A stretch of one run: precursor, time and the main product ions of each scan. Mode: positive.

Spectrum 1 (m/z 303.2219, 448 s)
71.0147 24
85.1026 2
89.0252 100
90.0284 2
93.0704 2
99.0101 3
145.0894 16
167.0614 2
205.0169 5
207.0195 2
251.0810 2
283.2838 2

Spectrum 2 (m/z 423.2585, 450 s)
106.9914 1
134.9865 12
152.9976 48
154.0010 2
162.9822 36
163.9852 2
171.0085 1
180.9930 100
181.9964 4
182.9980 1
199.0039 15
237.0565 4
255.0675 1
311.1313 1

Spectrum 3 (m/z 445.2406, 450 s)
177.0319 2
179.0712 7
259.0391 6
277.0496 1
287.1075 1
315.1024 8
316.1067 1
333.1133 5
343.1705 2
371.1659 2
389.1775 11
390.1806 2
443.3428 100
445.2413 24

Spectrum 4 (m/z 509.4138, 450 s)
71.0887 6
85.1033 12
87.0461 5
89.0615 60
133.0884 80
177.1160 26
183.2140 6
205.0946 5
274.1851 6
296.1985 100
296.6998 32
297.2020 7
441.1667 9
507.3278 5

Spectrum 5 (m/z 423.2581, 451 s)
106.9914 1
134.9865 12
152.9975 49
154.0005 2
162.9820 37
163.9851 2
171.0074 1
180.9928 100
181.9966 4
182.9972 1
199.0037 16
237.0564 4
255.0675 1
311.1312 1

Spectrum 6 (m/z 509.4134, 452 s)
71.0876 10
85.1030 22
89.0618 97
133.0881 100
134.0914 7
177.1152 37
183.2143 11
274.1831 6
283.1796 7
296.1982 56
296.6999 14
327.2031 8
475.2767 8
507.3183 13

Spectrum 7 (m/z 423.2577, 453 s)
85.1031 1
89.0617 5
133.0879 4
134.9862 12
152.9973 50
154.0013 2
162.9816 37
163.9860 1
171.0079 2
180.9926 100
181.9965 5
182.9969 1
199.0036 15
237.0553 4

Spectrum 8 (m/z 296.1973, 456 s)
139.0534 8
161.0672 33
163.0299 30
181.0397 20
183.0811 33
189.0460 14
205.0948 15
207.0568 39
225.0681 8
233.0734 21
251.0834 40
274.1830 11
277.0991 24
296.1976 100

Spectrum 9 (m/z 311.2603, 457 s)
95.0888 6
105.0361 33
109.1031 4
135.1194 4
149.0620 100
215.0199 4
311.2593 24

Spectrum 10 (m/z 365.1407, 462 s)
95.0863 5
243.1037 5
251.0858 8
363.2421 5
365.1416 100

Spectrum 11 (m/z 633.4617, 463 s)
227.1290 1
261.1140 3
262.1154 1
311.2633 1
317.1730 1
337.1082 2
409.1346 1
410.1326 2
508.2090 1
630.2465 10
630.4176 1
631.2494 4
631.4209 2
633.4620 100

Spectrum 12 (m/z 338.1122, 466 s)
98.9759 38
158.9988 91
177.0084 100
215.0268 36
338.1098 85

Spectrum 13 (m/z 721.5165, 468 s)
89.0622 1
133.0862 1
184.0768 4
270.3224 1
718.4303 1
718.4724 1
719.4440 4
721.5165 100

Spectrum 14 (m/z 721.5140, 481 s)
133.0876 1
177.1137 1
184.0751 9
185.0795 1
289.1633 1
337.1079 2
365.1401 1
405.2946 1
411.3667 2
480.2766 1
542.4578 1
718.4822 2
719.4419 5
721.5157 100

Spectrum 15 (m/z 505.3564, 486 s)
101.0611 2
107.0878 1
337.1622 2
501.3864 2
502.3846 100
503.3421 6
503.3880 29
505.3552 92

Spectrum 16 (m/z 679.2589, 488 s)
158.0824 2
176.0912 2
184.0752 2
337.1078 50
338.1113 8
339.1198 2
365.1391 100
366.1440 26
367.1465 4
496.4015 2
514.4129 13
515.4174 2
676.4482 2
677.4833 8

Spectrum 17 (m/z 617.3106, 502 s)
179.0690 12
259.0363 11
269.1382 27
275.0307 7
315.1001 34
331.0944 8
333.1107 7
389.1713 11
487.1736 5
540.0104 20
543.2396 6
561.2472 12
615.4319 7
617.3113 100

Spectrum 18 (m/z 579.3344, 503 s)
162.9810 13
180.9901 36
199.0016 12
216.9900 13
219.0060 10
235.0019 28
237.0547 13
244.9870 17
262.9965 100
263.9999 12
283.2670 8
319.0625 13
576.3896 10
577.4072 30

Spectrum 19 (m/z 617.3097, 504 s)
167.0679 6
179.0686 7
259.0363 13
269.1387 19
275.0325 6
315.0987 25
331.0912 6
389.1718 13
477.9925 6
540.0112 16
543.2382 6
561.2452 10
615.4312 7
617.3111 100

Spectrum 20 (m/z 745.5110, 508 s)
137.0971 1
184.0738 11
309.2855 2
310.2867 3
311.2873 2
365.1350 1
427.3549 1
433.3260 1
575.5074 1
742.4839 1
742.5634 1
743.4448 2
743.4984 2
745.5120 100

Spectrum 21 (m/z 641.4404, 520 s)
117.0905 4
121.1021 3
157.1054 2
157.1215 2
283.2621 3
305.1589 4
325.1998 7
337.1066 6
389.2537 3
447.2936 4
505.3399 4
638.4335 3
639.4362 6
641.4398 100

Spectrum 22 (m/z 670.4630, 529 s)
117.0908 3
157.1049 3
175.1342 3
280.2672 1
313.1982 2
389.2526 3
447.2951 3
505.3390 2
621.4197 2
667.4388 3
667.5137 7
668.4580 1
668.5099 3
670.4615 100

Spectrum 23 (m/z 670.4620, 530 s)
117.0918 2
175.1327 5
233.1730 2
389.2522 3
407.2082 4
447.2946 4
505.3390 4
563.3801 2
617.3062 2
621.4237 2
667.4657 2
667.5148 4
668.4839 2
670.4619 100

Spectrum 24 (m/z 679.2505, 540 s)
87.0451 2
99.0804 2
115.0744 2
117.0904 5
175.1329 6
243.1012 2
337.1050 45
338.1069 12
365.1357 100
366.1397 22
367.1395 2
676.4550 2
677.3904 3
677.4621 6

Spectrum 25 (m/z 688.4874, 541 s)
115.0759 28
117.0907 100
157.1045 30
157.1222 26
175.1327 58
233.1735 37
313.1993 23
331.2100 29
389.2545 49
447.2970 51
505.3383 32
563.3771 44
621.4155 27
679.4588 38

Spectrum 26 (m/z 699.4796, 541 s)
117.0908 5
125.0001 2
175.1318 3
184.0734 53
186.1234 2
233.1757 2
389.2549 4
401.2302 2
447.2907 3
505.3375 3
563.3790 3
621.4202 2
697.4708 2
699.4791 100

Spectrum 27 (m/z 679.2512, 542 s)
87.0443 4
99.0803 4
108.0865 6
117.0905 9
157.1213 5
175.1328 7
337.1049 47
338.1077 6
365.1355 100
366.1396 24
367.1436 3
676.4456 3
677.4008 6
677.4558 8

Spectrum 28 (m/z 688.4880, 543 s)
115.0752 44
117.0915 100
157.1225 38
175.1332 88
227.1274 94
233.1747 36
389.2511 63
397.2222 37
447.2933 69
483.3651 34
505.3414 80
563.3748 42
621.4163 47
679.4639 46

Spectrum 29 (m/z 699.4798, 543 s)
117.0905 3
175.1333 3
184.0735 38
186.1243 3
331.2135 2
389.2500 5
447.2948 5
505.3327 3
563.3813 3
621.4114 2
679.4553 2
696.4709 3
697.4739 2
699.4781 100

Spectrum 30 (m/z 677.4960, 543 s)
87.0458 6
99.0804 3
108.0852 6
115.0766 4
117.0905 9
137.1056 3
157.1224 5
175.1340 5
233.1740 3
337.1049 51
338.1081 10
365.1360 100
366.1385 18
675.4556 7

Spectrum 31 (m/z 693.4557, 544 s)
117.0914 3
175.1334 3
184.0724 5
211.0945 5
389.2520 5
437.2146 9
447.2899 3
505.3477 11
506.3505 5
563.3821 4
690.4596 3
691.4437 10
691.4692 11
693.4565 100

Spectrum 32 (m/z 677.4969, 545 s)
87.0450 5
99.0801 3
108.0861 5
115.0758 4
117.0924 8
137.1070 3
157.1236 4
175.1334 7
233.1707 3
337.1050 46
338.1069 6
365.1364 100
366.1390 17
675.4652 7

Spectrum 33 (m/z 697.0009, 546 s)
115.0755 71
117.0909 63
157.1031 38
175.1347 34
227.1274 38
313.1992 29
389.2498 48
447.2925 66
505.3421 46
509.3818 34
679.4706 30
693.4541 100
694.4553 65
695.4689 51

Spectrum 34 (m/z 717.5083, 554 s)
115.0750 33
117.0912 100
157.1037 31
157.1215 36
175.1330 76
184.0737 94
186.1251 34
233.1746 46
389.2528 79
447.2932 67
505.3341 57
563.3788 59
621.4169 41
679.4585 37

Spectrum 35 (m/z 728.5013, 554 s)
117.0910 5
175.1327 5
184.0748 3
389.2520 5
447.2909 5
505.3320 4
563.3776 4
621.4173 3
679.4583 3
724.9715 2
725.4982 6
725.8333 5
726.1671 4
728.5001 100

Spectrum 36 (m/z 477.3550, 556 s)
476.4099 2
477.2552 2
477.3549 100

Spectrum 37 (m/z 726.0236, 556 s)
117.0903 87
157.1039 46
175.1320 57
186.1220 49
337.1055 100
389.2482 59
447.2899 62
505.3355 72
563.3752 41
621.4228 45
679.4589 49
723.3921 100
724.3923 50
724.4668 34

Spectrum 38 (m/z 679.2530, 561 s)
184.0733 16
185.0764 2
313.2751 2
337.1044 50
338.1084 10
365.1361 100
366.1392 21
367.1419 4
537.4875 18
538.4917 8
539.4923 2
676.4762 2
677.3913 2
677.4606 5

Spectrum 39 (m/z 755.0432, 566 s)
117.0913 100
157.1043 48
157.1209 32
175.1319 77
184.0726 36
186.1228 57
233.1756 48
389.2507 69
447.2903 88
505.3366 95
563.3771 85
621.4192 57
679.4648 58
737.5040 41

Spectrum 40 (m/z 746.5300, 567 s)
115.0752 35
117.0912 100
157.1215 33
175.1333 71
184.0738 71
233.1744 45
331.2096 30
389.2495 62
447.2928 75
505.3325 78
563.3755 56
621.4208 46
679.4620 32
737.5063 34

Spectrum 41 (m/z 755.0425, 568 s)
115.0750 42
117.0911 79
157.1225 39
175.1340 75
186.1241 46
233.1768 36
389.2495 76
447.2921 100
505.3340 96
563.3768 78
621.4175 55
622.4268 34
679.4634 52
737.5038 40

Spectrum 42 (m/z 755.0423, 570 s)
115.0762 77
117.0905 100
157.1028 50
175.1335 77
184.0739 55
186.1242 55
233.1740 40
389.2485 85
447.2918 97
505.3333 92
563.3799 87
621.4180 75
679.4645 64
737.5074 55

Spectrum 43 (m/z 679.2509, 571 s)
109.1030 3
184.0742 8
239.2354 3
268.2644 3
313.2762 2
337.1043 46
338.1090 9
365.1360 100
366.1410 22
367.1415 3
537.4872 39
538.4918 14
539.4912 3
677.4639 10

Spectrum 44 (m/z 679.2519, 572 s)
95.0855 2
137.1323 2
184.0735 8
268.2614 2
282.2822 3
337.1041 50
338.1070 9
365.1363 100
366.1390 23
367.1414 3
537.4886 37
538.4917 13
539.4942 3
677.4620 8

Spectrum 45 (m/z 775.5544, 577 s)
115.0755 42
117.0914 100
157.1222 42
175.1327 85
184.0734 46
186.1234 35
233.1746 36
389.2518 63
447.2923 100
505.3344 83
563.3766 58
621.4186 44
679.4612 50
737.5022 36

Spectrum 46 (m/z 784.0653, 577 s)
117.0909 100
157.1046 34
175.1329 79
184.0726 56
186.1255 47
233.1753 44
260.2356 30
313.1982 35
389.2514 72
447.2938 80
505.3351 75
563.3792 67
621.4229 62
679.4615 54

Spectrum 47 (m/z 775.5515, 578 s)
115.0751 37
117.0907 100
157.1044 37
157.1221 41
175.1321 91
184.0728 34
233.1744 53
389.2518 72
447.2917 85
505.3344 78
563.3776 61
621.4184 69
679.4610 41
737.5020 39

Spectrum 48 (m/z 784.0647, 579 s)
117.0913 89
157.1039 49
175.1322 70
184.0724 39
186.1240 44
233.1743 50
331.2101 34
389.2516 75
447.2932 94
505.3330 100
563.3765 71
621.4178 75
679.4608 51
737.5054 48

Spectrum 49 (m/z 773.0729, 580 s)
99.0813 29
115.0754 63
117.0910 100
157.1214 38
175.1329 94
184.0736 42
233.1746 42
389.2499 77
447.2930 87
505.3353 82
563.3759 73
621.4202 68
679.4601 48
737.5040 49

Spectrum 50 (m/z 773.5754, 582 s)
115.0753 65
117.0914 100
157.1224 37
175.1322 68
184.0730 41
233.1744 36
389.2513 66
447.2934 61
505.3336 72
563.3772 60
621.4198 61
679.4562 33
771.5176 55
772.0262 45

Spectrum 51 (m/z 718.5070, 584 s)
175.1328 25
184.0738 100
264.2691 57
409.2675 36
438.2945 31
447.2906 32
467.3067 31
505.3306 34
518.4913 24
525.3538 24
563.3762 29
621.4196 26
715.4807 26
715.5134 27

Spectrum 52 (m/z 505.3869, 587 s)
505.3882 100

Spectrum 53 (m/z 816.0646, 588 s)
117.0908 4
175.1323 4
186.1236 5
389.2495 4
447.2916 5
505.3348 7
563.3748 6
621.4154 6
634.5759 7
652.5854 4
679.4619 6
737.5025 4
814.5536 5
816.0636 100

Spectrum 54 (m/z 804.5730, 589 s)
115.0752 49
117.0910 90
157.1218 46
175.1331 100
184.0728 30
233.1768 62
331.2102 30
389.2507 57
447.2948 68
505.3371 60
563.3748 63
621.4202 64
679.4608 46
737.5069 35

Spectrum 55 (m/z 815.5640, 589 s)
117.0904 5
157.1025 3
175.1326 3
186.1235 4
389.2501 5
447.2932 7
505.3369 6
563.3762 6
564.3821 2
621.4188 6
634.5748 3
679.4628 5
737.5041 4
815.5627 100

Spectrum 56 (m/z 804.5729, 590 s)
115.0755 39
117.0912 100
157.1036 35
157.1216 40
175.1326 90
186.1239 30
233.1744 41
389.2503 67
447.2926 91
505.3368 72
563.3758 64
621.4175 62
679.4604 52
737.5017 42

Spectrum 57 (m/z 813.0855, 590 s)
117.0913 83
157.1213 51
175.1326 89
184.0732 48
186.1232 82
233.1737 61
389.2505 93
447.2919 100
505.3344 93
563.3787 87
621.4171 95
679.4596 74
737.5040 61
795.5431 54

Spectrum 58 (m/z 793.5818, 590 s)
87.0444 20
99.0803 37
108.0860 78
115.0757 55
117.0906 100
137.1066 33
157.1214 55
166.1275 20
175.1327 74
233.1736 51
291.2130 16
309.2243 12
367.2702 17
791.5523 14

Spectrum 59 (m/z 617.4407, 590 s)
236.2392 3
264.2708 4
331.1498 6
333.1661 15
334.1733 4
393.9705 4
413.9767 3
455.9889 4
475.9965 3
477.9888 6
540.0063 14
558.0175 6
615.4263 13
617.4390 100

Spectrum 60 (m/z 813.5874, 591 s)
117.0906 86
157.1038 43
157.1215 42
175.1330 71
186.1240 49
233.1739 47
389.2512 81
447.2929 96
505.3346 100
563.3775 82
621.4185 85
679.4607 72
737.5042 64
795.5425 46

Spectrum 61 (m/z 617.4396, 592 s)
236.2375 2
264.2696 6
331.1512 6
333.1679 9
393.9729 4
413.9756 2
415.9728 3
455.9879 3
475.9958 4
477.9872 8
540.0052 17
558.0148 7
615.4238 12
617.4395 100

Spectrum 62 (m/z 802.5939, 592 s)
115.0750 56
117.0909 100
157.1220 43
175.1331 74
186.1245 32
233.1747 41
389.2510 71
447.2928 73
505.3335 67
563.3784 60
621.4176 54
679.4590 54
737.5020 37
795.5435 31

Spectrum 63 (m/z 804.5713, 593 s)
99.0806 34
115.0753 58
117.0908 100
157.1035 41
157.1212 47
175.1327 95
233.1733 49
389.2501 73
447.2929 94
505.3341 79
563.3782 73
621.4180 68
679.4616 52
737.5009 38

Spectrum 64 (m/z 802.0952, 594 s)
99.0805 38
115.0754 61
117.0909 100
157.1221 47
175.1329 97
233.1748 52
389.2513 75
447.2924 97
505.3348 77
563.3756 80
621.4198 71
679.4597 60
737.5013 47
800.5411 86

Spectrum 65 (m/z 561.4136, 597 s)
249.1059 2
264.2710 1
275.1242 1
282.2818 1
305.1702 1
310.3073 2
327.3336 1
558.4168 1
559.3978 6
561.4130 100

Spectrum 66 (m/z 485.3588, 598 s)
201.0876 69
202.0929 7
485.3599 100

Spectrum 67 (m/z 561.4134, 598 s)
159.1158 2
249.1099 1
260.2350 1
264.2688 2
265.2718 1
275.1264 2
276.1319 2
277.1389 2
279.1600 2
281.2957 1
310.3125 2
559.3976 11
559.5143 2
561.4131 100

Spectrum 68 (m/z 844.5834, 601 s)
117.0906 6
157.1232 4
175.1327 4
186.1249 4
233.1757 3
389.2511 5
447.2937 7
505.3360 6
563.3726 7
621.4203 8
679.4612 7
737.4999 4
795.5419 4
844.5836 100

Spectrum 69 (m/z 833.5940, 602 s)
115.0753 32
117.0908 100
157.1218 53
175.1328 78
186.1265 27
233.1747 49
389.2491 47
447.2937 62
505.3332 54
563.3759 54
621.4188 46
679.4612 49
737.4997 38
795.5494 35

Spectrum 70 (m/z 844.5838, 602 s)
99.0809 3
117.0913 7
157.1031 4
175.1332 4
186.1236 5
389.2523 5
447.2934 8
505.3332 7
563.3785 6
621.4192 7
679.4619 6
737.5016 5
795.5413 4
844.5837 100

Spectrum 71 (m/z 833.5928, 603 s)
115.0756 44
117.0910 100
157.1221 53
175.1335 86
186.1235 44
233.1746 45
389.2520 61
447.2925 69
505.3346 59
563.3781 52
621.4203 57
679.4613 47
737.5049 41
795.5443 37

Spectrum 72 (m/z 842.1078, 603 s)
117.0911 84
157.1044 47
157.1210 51
175.1334 83
186.1253 65
233.1755 50
389.2507 71
447.2929 77
505.3363 100
563.3765 90
621.4201 77
679.4624 78
737.5017 63
795.5489 43

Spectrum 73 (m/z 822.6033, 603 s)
87.0441 35
99.0812 34
108.0865 83
115.0753 58
117.0906 100
137.1070 46
157.1227 52
166.1292 19
175.1332 95
176.1370 13
233.1752 53
309.2280 11
367.2682 13
425.3121 11

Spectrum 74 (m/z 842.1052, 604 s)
117.0912 99
157.1036 52
157.1225 57
175.1334 94
186.1243 61
233.1756 63
389.2517 75
447.2921 100
505.3364 95
563.3778 94
621.4179 97
679.4625 75
737.5021 76
795.5458 58

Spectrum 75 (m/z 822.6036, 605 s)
87.0441 28
99.0808 31
108.0860 81
115.0754 54
117.0908 100
137.1075 47
157.1223 49
166.1272 24
175.1330 100
233.1741 47
291.2173 23
309.2274 17
367.2684 12
425.3134 12

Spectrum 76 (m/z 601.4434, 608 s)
262.2530 3
315.1579 4
317.1719 100
318.1754 17
319.1805 3
411.3618 60
412.3653 15
413.3690 3
599.4320 3
601.4431 26

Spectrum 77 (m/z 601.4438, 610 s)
262.2537 1
317.1722 13
318.1761 3
411.3623 100
412.3659 32
413.3697 5
601.4433 5

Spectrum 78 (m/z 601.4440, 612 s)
81.0695 1
262.2542 4
280.2639 1
315.1572 8
316.1602 1
317.1723 100
318.1755 19
319.1834 3
411.2654 1
411.3625 69
412.3655 21
413.3681 3
599.4306 6
601.4442 37

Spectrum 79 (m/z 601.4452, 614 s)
262.2527 7
264.2660 1
280.2603 1
315.1555 6
316.1591 1
317.1720 100
318.1768 21
319.1861 9
320.1913 2
411.3627 19
412.3653 4
413.3763 1
599.4294 6
601.4437 38

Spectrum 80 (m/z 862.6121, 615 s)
99.0798 42
115.0751 36
117.0912 100
157.1220 49
175.1332 83
186.1230 38
233.1737 56
389.2496 51
447.2933 52
505.3336 61
563.3765 61
621.4182 58
679.4628 50
737.5002 47

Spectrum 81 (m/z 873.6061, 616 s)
117.0910 6
157.1036 4
157.1214 4
175.1323 5
186.1244 6
389.2511 6
447.2944 10
505.3365 8
563.3773 7
621.4190 7
679.4599 8
737.5018 6
795.5406 5
873.6046 100

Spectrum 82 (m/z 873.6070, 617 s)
117.0910 6
157.1037 5
175.1329 6
186.1244 5
389.2487 7
447.2925 9
505.3343 7
563.3783 9
621.4198 8
679.4630 7
737.5048 6
795.5439 4
853.5892 4
873.6052 100

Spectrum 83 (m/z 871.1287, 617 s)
99.0811 49
117.0913 100
157.1217 51
175.1336 85
186.1240 54
233.1741 64
389.2505 74
447.2931 80
505.3371 69
563.3757 79
621.4194 85
679.4612 94
737.5050 57
795.5470 55

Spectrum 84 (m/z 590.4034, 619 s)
117.0919 8
155.0788 7
174.0706 9
175.0696 6
203.0941 8
204.0871 6
209.0290 6
232.1141 6
305.1731 17
389.2480 6
447.2918 8
505.3378 9
588.4415 6
590.4012 100

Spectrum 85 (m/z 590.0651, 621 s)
174.0732 19
175.0703 12
203.0915 11
232.1147 11
249.0648 12
261.1341 8
264.2686 14
305.1732 31
333.2029 43
389.2519 10
447.2993 8
587.4216 9
588.4314 9
590.0691 100

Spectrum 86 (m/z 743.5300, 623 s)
117.0904 89
175.1335 74
186.1234 60
389.2509 74
409.2691 65
438.2856 66
447.2913 59
467.3058 91
496.3367 62
505.3333 100
525.3530 60
563.3749 72
679.4611 70
737.5026 92

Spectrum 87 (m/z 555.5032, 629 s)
97.1014 4
245.2260 6
252.2684 30
253.2714 4
263.2376 4
264.2686 100
265.2714 17
281.2478 6
282.2784 16
283.2803 4
299.2588 4
300.2877 5
518.4902 5
538.5179 5

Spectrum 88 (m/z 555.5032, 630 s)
95.0854 5
121.1006 4
123.1173 3
245.2277 4
252.2683 33
253.2693 4
263.2365 6
264.2683 100
265.2706 20
282.2808 18
283.2831 5
299.2568 6
300.2963 4
518.4965 5

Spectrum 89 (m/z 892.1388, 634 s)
115.0763 43
117.0905 100
157.1221 60
175.1315 89
186.1248 39
233.1754 62
389.2501 50
447.2942 61
505.3342 65
563.3768 50
621.4188 56
679.4562 66
737.5023 52
795.5477 35

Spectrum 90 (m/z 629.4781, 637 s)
99.0817 6
109.1005 5
203.0932 8
209.0258 5
290.1535 6
317.1725 100
318.1779 13
365.1497 5
447.2972 8
621.4073 5
626.5050 25
627.4601 16
627.5115 9
629.4694 36

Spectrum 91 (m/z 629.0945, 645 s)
155.0797 7
174.0716 13
175.0708 7
203.0916 12
232.1152 10
249.0621 11
261.1348 10
389.2494 9
438.2871 7
447.2917 10
505.3314 9
563.3762 7
621.4180 9
629.0944 100

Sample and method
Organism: Homo sapiens
Acquired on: maXis
Preparation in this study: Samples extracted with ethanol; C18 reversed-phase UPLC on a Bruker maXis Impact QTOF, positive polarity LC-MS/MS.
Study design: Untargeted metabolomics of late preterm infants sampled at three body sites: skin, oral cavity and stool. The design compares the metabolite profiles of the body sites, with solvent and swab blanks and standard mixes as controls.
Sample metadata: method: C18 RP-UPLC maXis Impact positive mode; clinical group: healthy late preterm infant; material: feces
